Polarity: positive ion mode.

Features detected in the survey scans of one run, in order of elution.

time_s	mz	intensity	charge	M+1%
370	318.626	3.9e3	2	53
370	665.264	2.9e3	-	-
370	269.163	2.8e3	-	-
370	586.305	2.7e3	-	-
371	276.654	1.2e4	2	32
371	318.117	2.8e3	-	-
372	370.355	6.4e3	-	-
372	147.034	3.0e3	-	-
372	134.119	3.8e3	-	-
373	237.002	3.7e3	-	-
373	125.086	3.5e3	-	-
373	272.936	6.3e3	-	-
373	225.911	3.8e3	-	-
373	502.290	3.3e3	-	-
373	255.945	8.5e3	-	-
373	259.631	4.5e3	-	-
373	184.985	3.8e3	-	-
373	414.335	3.5e3	-	-
373	217.104	3.2e3	-	-
374	184.002	8.6e3	-	-
374	332.330	5.7e3	1	24
374	414.341	3.6e3	-	-
374	301.075	3.2e3	-	-
374	282.907	2.9e3	-	-
374	303.231	1.3e4	-	-
374	229.139	2.8e3	-	-
374	359.188	2.8e3	1	33
375	239.665	4.6e3	-	-
375	526.288	4.5e3	-	-
375	542.254	3.2e3	-	-
375	371.770	2.8e3	-	-
375	796.538	9.9e3	1	40
375	499.216	5.3e3	-	-
375	398.326	4.4e3	1	24
375	282.903	2.9e3	-	-
375	126.988	3.5e3	-	-
375	647.297	3.0e3	1	31
376	293.154	1.6e4	2	22
376	757.468	1.2e4	-	-
376	630.309	8.7e3	1	34
376	546.593	7.0e3	-	-
376	334.631	5.5e3	2	40
376	316.230	5.9e3	-	-
376	147.036	2.8e3	-	-
376	255.628	1.9e4	2	23
376	336.309	1.8e4	1	19
376	329.208	7.0e3	-	-
376	555.236	5.7e3	-	-
376	365.134	4.7e3	-	-
376	265.596	4.6e3	-	-
376	165.103	4.0e3	-	-
376	519.801	3.8e3	-	-
376	560.224	3.7e3	-	-
376	297.601	3.3e3	-	-
376	584.310	3.1e3	-	-
376	622.198	2.8e3	-	-
376	509.264	2.7e3	-	-
377	490.224	1.3e4	1	22
377	538.247	1.1e4	1	32
377	358.262	1.0e4	-	-
377	151.096	8.8e3	-	-
377	433.232	7.9e3	1	23
377	390.337	7.5e3	-	-
377	380.334	6.6e3	1	24
377	472.213	6.6e3	-	-
377	288.600	6.2e3	-	-
377	375.204	5.8e3	1	20
377	401.286	5.0e3	1	21
377	510.215	4.7e3	-	-
377	492.745	4.3e3	-	-
377	467.206	3.5e3	-	-
377	691.461	3.5e3	-	-
377	484.252	3.2e3	2	62
377	352.306	2.9e3	-	-
377	756.551	2.9e3	-	-
377	729.418	2.8e3	-	-
377	473.267	2.1e4	2	47
377	454.679	1.5e4	-	-
377	282.281	8.3e3	-	-
377	945.521	7.7e3	1	45
377	247.633	4.9e3	-	-
377	604.295	3.6e3	-	-
377	465.278	3.1e3	2	58
377	393.239	3.0e3	-	-
377	259.147	7.7e3	-	-
377	605.310	5.4e3	-	-
377	431.187	3.7e3	-	-
377	739.905	3.4e3	-	-
378	513.262	1.6e4	2	42
378	486.299	1.4e4	2	65
378	502.346	7.6e3	-	-
378	540.318	6.8e3	2	52
378	505.279	6.2e3	2	55
378	472.768	5.7e3	-	-
378	971.594	4.9e3	1	54
378	463.761	4.2e3	2	45
378	474.748	3.8e3	1	42
378	343.193	3.4e3	-	-
378	342.510	3.0e3	-	-
378	647.437	7.2e3	-	-
